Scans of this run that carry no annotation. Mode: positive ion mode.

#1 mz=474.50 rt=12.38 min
ABUNDANT [above 25% of base peak]: 412.2865 430.2965 466.3177 413.2896 463.2677 337.2540 448.3067 467.3182
LESS ABUNDANT [5-25%]: 431.3006 445.1245 341.0213 319.2444 429.0925 449.3062 301.0425 464.2697 203.0013 338.2565 465.2697 131.0695 439.0612 207.0323

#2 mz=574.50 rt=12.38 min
ABUNDANT [above 25% of base peak]: 557.2318 357.2754 569.2872 558.2201 551.2528 517.2486 563.3309 563.2102 561.2626 565.2548 551.4996 552.2839 556.3266 553.2411 559.3003 564.3619 572.3219 571.2352 554.1788 538.2620 562.2488 552.4804

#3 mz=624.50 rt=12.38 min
ABUNDANT [above 25% of base peak]: 610.1664 414.3004 432.3074 608.1322 611.1769 355.0674 450.3141 612.1807 618.3859 415.3027 608.3287
LESS ABUNDANT [5-25%]: 607.3108 590.3330 542.2335 433.3162 609.1300 619.3888 614.1754 613.1877 605.2833 617.4530 607.4052

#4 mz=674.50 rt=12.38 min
ABUNDANT [above 25% of base peak]: 664.3054 665.3003 667.3333 651.3044
LESS ABUNDANT [5-25%]: 669.2532 542.2261 653.3489 660.3892 429.0909 666.3182 657.2439 655.2956 650.3442 659.2066 488.2693 668.3531 657.3229 616.1799 413.3076 652.2853 664.4142 643.3864

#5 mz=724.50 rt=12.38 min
ABUNDANT [above 25% of base peak]: 721.2115 703.2019 702.2488 704.4313 703.2968 721.3377 711.3658 715.3592 701.2159 701.3742 712.3610 707.3126 705.1995 722.1926 713.4180 719.2972 710.1777 714.4074 709.3475 704.3326 717.2343 708.1627

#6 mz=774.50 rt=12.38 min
ABUNDANT [above 25% of base peak]: 769.3873 762.4276 759.2256 767.3447 752.4003 757.4309 736.4532 763.8964 771.3976 758.2307 761.4446 772.4523 768.8442 755.2921 763.3815 758.3523 770.5046 747.4135 762.9061 764.4206 770.2378 760.2010

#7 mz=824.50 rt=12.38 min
ABUNDANT [above 25% of base peak]: 813.4191 814.4227 816.1815 815.4324 120.0804 809.3950 822.3526 801.3756 803.9216 803.4239 820.4584 129.1017 810.1752 159.0902 802.4155 684.3589 809.6863 504.2713 821.5082 813.0663 810.6658 806.0021

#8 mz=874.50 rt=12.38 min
ABUNDANT [above 25% of base peak]: 857.4486 858.4567 853.7820 863.4617 852.3522 847.5293 851.5018 859.6128 853.9160 853.4366 851.4235
LESS ABUNDANT [5-25%]: 542.2296 859.4719 864.2476 860.3751 854.4531 863.9702 869.9325 854.9346 855.3535 535.3109 852.0294

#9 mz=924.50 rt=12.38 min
ABUNDANT [above 25% of base peak]: 901.4807 902.4646 911.4316 907.7677 908.4573 913.0859 910.7746 908.8356 911.5650 911.1295 894.4187 912.9064 912.0173 908.7394 909.5885 920.5458 909.7934 912.4038 910.1921 910.5616 922.5600 915.4960

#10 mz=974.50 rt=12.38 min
ABUNDANT [above 25% of base peak]: 972.8434 504.2769 969.5846 971.4097 971.5451 964.5726 972.6522 962.1989 971.2236 971.1264 972.4996 955.5487 952.1075 971.9926 965.5220 970.0790 972.1539 963.5136 953.6049 954.3762 961.4651 970.2117

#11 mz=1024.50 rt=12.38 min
ABUNDANT [above 25% of base peak]: 1007.6968 1019.5208 1004.6673 1008.0026 1009.8002 1007.5085 1006.4992 1004.8207 1004.4776 1013.2061 1008.5469 1017.5024 1016.6409 1007.3690 1011.9639 1006.3056 1014.2544 1002.4798 1003.9594 1013.4182 1005.1749 1004.8871

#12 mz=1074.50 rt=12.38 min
ABUNDANT [above 25% of base peak]: 274.0936 1056.5120 1061.4894 1055.5398 657.2319 1063.5669 1059.0664 1058.3542 1054.6337 1056.9706 1050.8208 366.1412 1068.8124 1052.3546 1053.9003 1062.9442 1051.4733 1053.4498 204.0867 1052.6366 1062.6974 1046.6556

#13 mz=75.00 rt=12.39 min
ABUNDANT [above 25% of base peak]: 59.0474
LESS ABUNDANT [5-25%]: 69.0439 61.0364 53.0009 56.0462 55.0520 60.0418 53.0388
LOW ABUNDANCE [below 5%]: 60.0779 58.0647 72.0771 51.0191 73.0616 70.0679

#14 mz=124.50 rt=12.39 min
ABUNDANT [above 25% of base peak]: 118.0879 59.0502 58.0666
LESS ABUNDANT [5-25%]: 77.0391 121.0293 65.0382 73.0644 119.0909 107.0671 92.0509 108.0812 109.0732 72.0806 109.0094 91.0528 84.0467 122.0927 84.9584 79.0526 100.0761 59.0732 104.0697

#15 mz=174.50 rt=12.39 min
ABUNDANT [above 25% of base peak]: 149.0237 84.9596 163.0390 135.0450 152.0665 73.0656 79.0533 143.0832 107.0483 150.0260 135.1089 171.1444 133.0637 105.0663 128.0598 160.0964 153.1210 77.0356 144.0835 59.0488 93.0715 142.9904

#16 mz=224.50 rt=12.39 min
ABUNDANT [above 25% of base peak]: 149.0230 208.1662 205.1575 95.0854 214.1825 197.1505 161.1318 220.1829 165.0558 81.0698 171.1063 93.0693 57.0685
LESS ABUNDANT [5-25%]: 208.0824 67.0535 121.0635 109.1003 219.1760 119.0832 180.1732 159.0619 121.0295

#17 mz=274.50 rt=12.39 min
ABUNDANT [above 25% of base peak]: 149.0224
LESS ABUNDANT [5-25%]: 205.0850 150.0257 255.1112 151.0738 252.1355 121.0288
LOW ABUNDANCE [below 5%]: 262.2366 266.1687 270.2760 239.1406 253.1410 179.0706 231.0870 191.0835 201.1159 259.1313 237.1643 253.0513 271.1356 263.1566 217.1198

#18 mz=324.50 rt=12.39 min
ABUNDANT [above 25% of base peak]: 314.2339 85.0291
LESS ABUNDANT [5-25%]: 314.1537 315.1381 315.2361 275.1075 296.1399 229.1003 297.1329 295.2223 307.1286 255.1153 316.2437 227.1208 130.0508 313.2354 285.1344 255.1574 311.2185 291.1271 112.8958 223.1318

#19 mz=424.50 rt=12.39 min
ABUNDANT [above 25% of base peak]: 412.2855 337.2535 413.2895
LESS ABUNDANT [5-25%]: 414.2960 319.2435 227.1524 338.2551 175.1367 209.1322 415.2997 413.1310 117.0906 199.1487 409.1944 158.0828 185.1219 401.1575 213.1625
LOW ABUNDANCE [below 5%]: 59.0491 211.1474 411.1877 414.1360

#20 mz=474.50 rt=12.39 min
ABUNDANT [above 25% of base peak]: 412.2832 430.2927 466.3159 413.2875 337.2516 448.3035
LESS ABUNDANT [5-25%]: 431.2961 467.3184 463.2615 319.2391 338.2549 449.3055 341.0150 445.1189 429.0838 414.2913 227.1418 209.1321 464.2634 468.3186 446.1174 432.2992

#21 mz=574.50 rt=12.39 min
ABUNDANT [above 25% of base peak]: 554.2867 567.2451 357.2802 553.2388 557.2389 517.2388 566.3095 569.2490 563.2626 518.2395 565.3399 571.3292 559.2670 558.2332 570.3434 565.2410 563.3511 555.2571 542.2263 526.2455 561.2830 557.3484

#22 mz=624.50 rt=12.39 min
ABUNDANT [above 25% of base peak]: 610.1649 414.2991 608.1302 611.1700 355.0690 432.3113 612.1760 609.1285 618.3849
LESS ABUNDANT [5-25%]: 450.3198 613.1878 608.3362 542.2289 415.3016 433.3241 617.4573 417.3317 356.0695 221.0864 357.0741 451.3239 616.3512

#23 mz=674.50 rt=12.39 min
ABUNDANT [above 25% of base peak]: 664.3099 665.3178 651.3152 542.2241 667.3421 657.2307
LESS ABUNDANT [5-25%]: 663.2799 666.3207 489.2834 650.3403 661.3188 413.3105 488.2742 669.3684 668.3354 529.2041 658.2427 657.2873 667.2371 631.2347 666.2858 660.4357

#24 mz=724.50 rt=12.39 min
ABUNDANT [above 25% of base peak]: 721.2134 703.2054 702.2405 714.3453 707.3549 709.3149 705.2429 713.3655 711.3768 719.3881 488.3057 515.1019 719.2557 717.3257 717.2234 709.4182 701.1639 706.2438 701.2220 712.3912 718.4489 703.2838

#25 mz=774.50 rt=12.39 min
ABUNDANT [above 25% of base peak]: 769.3947 770.4174 762.4313 771.3934 752.4194 766.1518 542.2313 755.3836 751.3453 762.8970 769.2808 759.2219 759.7786 772.3253 504.2716 120.0795 555.2346 758.3958
LESS ABUNDANT [5-25%]: 159.0902 767.3573 764.4358 764.1204

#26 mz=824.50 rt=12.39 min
ABUNDANT [above 25% of base peak]: 813.4237 814.4371 542.2247 504.2746 801.3842 159.0898 817.3052 819.0381 809.4199 818.4429 815.3580 129.1023 822.4725 774.3986 763.4109 489.2964 120.0779 806.4428 805.0287

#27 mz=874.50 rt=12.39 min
ABUNDANT [above 25% of base peak]: 857.4499 858.4811 861.7747 542.2359 853.6338 870.4726 852.4701 859.4607 858.5977
LESS ABUNDANT [5-25%]: 861.4351 872.6867 854.8032 855.5818 853.0204 853.4004 849.1194 684.4190 854.4246 853.7545 867.4089 505.2639 862.5457

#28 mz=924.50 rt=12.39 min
ABUNDANT [above 25% of base peak]: 901.4880 920.5330 466.3164 912.5803 902.4694 467.3331 542.2412 910.1508 908.5463 914.4420 911.2581 913.4996 915.8998 918.4197 909.1301 907.2545 913.9003 905.5554 921.5093 906.5710 906.8789 909.2562

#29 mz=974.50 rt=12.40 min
ABUNDANT [above 25% of base peak]: 969.5791 504.2717 971.5934 970.5898 953.6153 957.4011 971.4271 959.4955 951.5193 954.6104 967.8160
LESS ABUNDANT [5-25%]: 505.2784 972.7867 971.5303 951.8034 957.2302 488.2998 972.1907 972.5399 970.5070 960.6458 952.6072

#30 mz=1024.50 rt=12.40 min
ABUNDANT [above 25% of base peak]: 1007.5502 1006.2728 1004.5034 1008.9827 1008.5410 1013.5049 1003.6017 542.2305 1005.5953 1007.4121 1010.5322 1016.5291 1008.2529 1012.8447 1014.2416 1004.1401 1003.8241 1006.0801 1006.5175 1008.7017 1000.4769 1011.1777

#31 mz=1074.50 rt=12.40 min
ABUNDANT [above 25% of base peak]: 1056.9325 1052.4597 1069.4482 1061.5616 1054.5242 504.2758 1051.2390 1052.9827 274.0893 1071.1768 1061.3104 1066.4897 1063.5698 1052.5769 1068.4528 1058.8911 1054.0085 1062.4788

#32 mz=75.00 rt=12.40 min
ABUNDANT [above 25% of base peak]: 59.0497
LESS ABUNDANT [5-25%]: 53.0037 69.0462 56.0526 61.0392 57.0711 72.0800 61.0303 60.0814
LOW ABUNDANCE [below 5%]: 53.0405 72.9326 70.0649 58.0317 72.0435

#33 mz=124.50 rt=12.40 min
ABUNDANT [above 25% of base peak]: 118.0871 59.0496 58.0663
LESS ABUNDANT [5-25%]: 73.0661 72.0829 121.0317 65.0385 114.0899 122.0912 59.0724 77.0400 79.0539 107.0704 100.0752 78.0319 119.0905 106.0681 120.0821 89.0601 93.0608 92.0518 91.0570

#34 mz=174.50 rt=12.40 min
ABUNDANT [above 25% of base peak]: 135.0425 149.0239 163.0359 161.1168 73.0636 84.9591 105.0669 79.0545 151.0497 135.0970 69.0684 153.0633 81.0675 162.0507 89.0616 55.0542 115.0533 134.0591 91.0525 112.8938 59.0473 152.1434

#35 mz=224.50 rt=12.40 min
ABUNDANT [above 25% of base peak]: 149.0210 205.1551 95.0838 161.1323 81.0687 159.0665 165.0515 129.0648 179.1414 214.1800 220.1789 197.1496 131.1016 133.1018 219.1689 215.1233 67.0531 91.0528 177.1258 211.1291
LESS ABUNDANT [5-25%]: 214.0880 201.1302

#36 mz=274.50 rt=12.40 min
ABUNDANT [above 25% of base peak]: 149.0227
LESS ABUNDANT [5-25%]: 150.0265 205.0840
LOW ABUNDANCE [below 5%]: 151.0747 255.1106 258.2140 203.1027 57.0694 121.0276 264.1670 133.0933 142.0636 201.0490 199.1086 161.0972 223.0892 253.1395 191.0853 262.2357 270.2171

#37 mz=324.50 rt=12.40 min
ABUNDANT [above 25% of base peak]: 314.2348 314.1537 85.0289 229.0968
LESS ABUNDANT [5-25%]: 296.1440 315.1385 315.2393 275.1035 291.1242 316.2506 293.2112 289.1159 307.1319 308.1361 255.1594 295.2242 241.0968 297.1353 277.2193 112.8964 309.2183 227.1165

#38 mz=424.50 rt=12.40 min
ABUNDANT [above 25% of base peak]: 412.2872 337.2526 413.2895
LESS ABUNDANT [5-25%]: 319.2409 414.2901 409.1897 413.1356 185.1243 117.0903 175.1349 338.2570 411.1781 209.1337 229.1546 59.0486 420.2292 227.1442 281.0459 411.2880 415.1588 171.1254 158.0820

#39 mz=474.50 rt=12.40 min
ABUNDANT [above 25% of base peak]: 412.2831 466.3167 430.2943 413.2874 337.2509 448.3063
LESS ABUNDANT [5-25%]: 431.2982 467.3207 463.2666 319.2422 338.2568 449.3099 414.2843 445.1207 341.0187
LOW ABUNDANCE [below 5%]: 209.1307 432.2962 468.3185 320.2462 213.1627 464.2710 227.1767

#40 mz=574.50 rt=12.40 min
ABUNDANT [above 25% of base peak]: 565.2397 557.2462 551.2786 357.2835 557.3914 355.2615 553.2344 517.2541 557.1029 543.2199 554.2859 559.3049 571.2836 555.2462 552.2577 567.2330 563.3008 558.2385 561.2990 553.3458 570.3265 572.2885

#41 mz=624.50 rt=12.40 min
ABUNDANT [above 25% of base peak]: 610.1628 608.1323 414.2999 611.1754 355.0677 542.2217 609.1313 432.3080 612.1793
LESS ABUNDANT [5-25%]: 450.3166 415.3035 608.3309 618.3856 619.3692 616.1508 526.2473 616.3561 617.4449 433.3207 543.2271 607.2703 617.2607

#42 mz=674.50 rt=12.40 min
ABUNDANT [above 25% of base peak]: 664.3041 667.3414 665.3075 542.2163 657.2200
LESS ABUNDANT [5-25%]: 668.3420 651.3281 488.2750 666.3163 669.3301 663.2543 429.0850 652.3476 631.2351 647.2198 659.3646 650.3350 661.3081 654.3421 655.2401 672.3666 652.2704

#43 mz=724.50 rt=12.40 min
ABUNDANT [above 25% of base peak]: 721.2097 701.2169 717.2802 703.2147 708.3414 705.2906 705.2131 722.2250 711.3597 720.4227 710.4148 702.2506 715.3093 703.3265 709.3918 721.4672 701.3680 488.2833 716.3537 715.3892 701.3038 706.4003

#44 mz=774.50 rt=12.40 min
ABUNDANT [above 25% of base peak]: 769.3987 542.2239 758.2102 761.4122 751.3551 763.4019 762.6335 755.3518 760.3989 754.4076 768.5082 488.2867 543.2318 753.4234 764.6750 769.7027 466.3126 772.4255 767.3769 770.4153 159.0894 772.3388

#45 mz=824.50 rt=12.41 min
ABUNDANT [above 25% of base peak]: 813.4330 504.2758 818.7213 809.3972 542.2302 814.4457 806.4119 815.4175 807.4368 816.4352 805.6789 805.1024 129.1035 820.5049 805.0007 803.2961 812.1287 820.3324 822.7598 792.9595 822.9410 159.0927

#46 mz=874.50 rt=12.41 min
ABUNDANT [above 25% of base peak]: 857.4539 853.4139 868.4897 869.1879 853.8292 858.3769 854.4391 858.4604 542.2307 857.5907 859.4470 852.4567 855.4049 854.1841 504.2781
LESS ABUNDANT [5-25%]: 865.3906 863.4413 862.4421 854.7907 857.7084 852.8351 159.0943

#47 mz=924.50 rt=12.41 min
ABUNDANT [above 25% of base peak]: 901.4785 466.3185 430.3017 910.0403 912.4659 915.4407 908.2127 908.5771 914.7669 902.4753 909.9176 915.3096 901.5804 911.4456 913.6302 906.4738 412.2837 448.3080 911.2731 908.8100 922.5643 921.5298

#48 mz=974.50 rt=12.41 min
ABUNDANT [above 25% of base peak]: 969.5836 504.2710 970.5864 953.6060 505.2726 954.6076
LESS ABUNDANT [5-25%]: 488.3062 971.6057 951.5073 971.1207 969.1703 972.5357 971.4673 542.2346 972.7438 972.9655 972.3704 951.3860 966.1727 963.2614 863.9913 970.1430

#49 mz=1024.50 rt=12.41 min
ABUNDANT [above 25% of base peak]: 1007.5458 1008.5305 1006.2473 1007.6853 1009.5350 1006.5198 1010.5663 1004.5223 1016.2585 1009.1028 1015.8436 1009.8215 1006.0837 1014.2728 1009.2532 1004.6450 1011.2458 1016.6918 542.2281 1013.5571 1004.9183 1013.4729

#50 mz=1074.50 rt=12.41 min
ABUNDANT [above 25% of base peak]: 1052.2812 1062.1991 1060.5331 1051.8091 1052.6007 1061.3159 1057.4845 1046.2323 1060.2982 1059.4718 1062.5482 366.1440 1071.8092 1067.2197 1055.5593 1052.9629 1070.2905 1063.8026 1053.2451 1048.2715 542.2281 504.2736

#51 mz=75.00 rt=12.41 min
ABUNDANT [above 25% of base peak]: 59.0501
LESS ABUNDANT [5-25%]: 69.0451 60.0792 53.0036 61.0316 58.0310 60.0519 70.0683 56.0520 73.0645 65.0395 55.0495 51.0212
LOW ABUNDANCE [below 5%]: 72.0815 57.0555 53.0366 53.9942

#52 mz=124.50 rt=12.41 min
ABUNDANT [above 25% of base peak]: 118.0867 58.0641 59.0493
LESS ABUNDANT [5-25%]: 73.0639 72.0796 121.0273 65.0378 59.0715 119.0888 122.0976 108.0814 77.0373 55.0548 100.0767 57.0720 121.0865 51.0217 114.0900 79.0523 111.0865 116.0779 92.0518

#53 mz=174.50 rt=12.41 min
ABUNDANT [above 25% of base peak]: 149.0215 135.0401 163.0404 136.1128 133.0645 167.0860 105.0668 129.0511 112.8930 135.1150 155.0860 91.0522 120.0779 95.0845 117.0594 77.0365 151.1097 84.9577 131.0843 169.0867 162.1159 163.1201

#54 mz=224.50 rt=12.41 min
ABUNDANT [above 25% of base peak]: 205.1603 149.0240 161.1332 95.0859 220.1811 159.0642 214.1836 81.0698
LESS ABUNDANT [5-25%]: 179.1441 197.1569 208.1674 165.0590 133.0997 145.0997 219.1737 209.1670 177.0583 121.0635 69.0694 67.0544 93.0699 91.0537

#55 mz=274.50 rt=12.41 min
ABUNDANT [above 25% of base peak]: 149.0235
LESS ABUNDANT [5-25%]: 150.0282 205.0879 151.0764
LOW ABUNDANCE [below 5%]: 257.1559 255.1115 121.0295 270.2801 191.0852 253.1425 235.1689 57.0702 256.2975 255.1761 206.0871 262.2445 213.1049 252.1407 266.1682 209.1206 229.1212 267.1794

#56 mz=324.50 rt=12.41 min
ABUNDANT [above 25% of base peak]: 314.2339 85.0289 314.1501 315.1463
LESS ABUNDANT [5-25%]: 275.1025 316.2480 225.1061 317.1137 296.1390 315.2365 255.1169 297.1370 277.2257 229.0978 285.1279 270.1339 227.1215 155.1089 269.1292 271.1172 320.2983 121.0646

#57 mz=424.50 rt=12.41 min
ABUNDANT [above 25% of base peak]: 412.2828 337.2501 413.2875
LESS ABUNDANT [5-25%]: 319.2411 338.2567 414.2928 209.1296 185.1228 227.1409 213.1598
LOW ABUNDANCE [below 5%]: 199.1463 211.1447 158.0791 409.1877 320.2448 175.1363 415.2945 117.0881 227.1781 413.1367 225.1622 229.1537

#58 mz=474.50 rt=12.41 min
ABUNDANT [above 25% of base peak]: 412.2824 430.2944 466.3141 413.2862 337.2506 448.3044
LESS ABUNDANT [5-25%]: 467.3183 431.2975 463.2637 319.2409 338.2549 449.3048 414.2892 341.0169 445.1128 209.1313 227.1422 429.0806
LOW ABUNDANCE [below 5%]: 468.3153 320.2439 213.1637 432.2985

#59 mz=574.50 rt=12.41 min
ABUNDANT [above 25% of base peak]: 557.2427 542.2275 557.3959 517.2455 562.3514 357.2815 558.3842 375.2759 526.2526 565.3277 551.2873 564.2494 571.1735 567.2304 561.3184 556.3322 572.3134 571.2364 561.2385 553.1946 553.3145 546.2612

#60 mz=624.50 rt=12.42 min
ABUNDANT [above 25% of base peak]: 610.1579 608.1284 414.2977 355.0683 432.3080 612.1779 609.1333 542.2253 611.1796
LESS ABUNDANT [5-25%]: 381.3119 618.3758 450.3120 399.3242 611.1329 614.1844 417.3303 613.1856 356.0658 221.0811 608.3486 415.3078 590.3344

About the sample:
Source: Homo sapiens
MS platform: TripleTOF 5600+
Study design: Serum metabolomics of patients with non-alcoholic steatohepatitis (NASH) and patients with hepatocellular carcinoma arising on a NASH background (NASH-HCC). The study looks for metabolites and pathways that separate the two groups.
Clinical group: NASH with hepatocellular carcinoma
Material: serum
Method: SWATH positive mode
Project: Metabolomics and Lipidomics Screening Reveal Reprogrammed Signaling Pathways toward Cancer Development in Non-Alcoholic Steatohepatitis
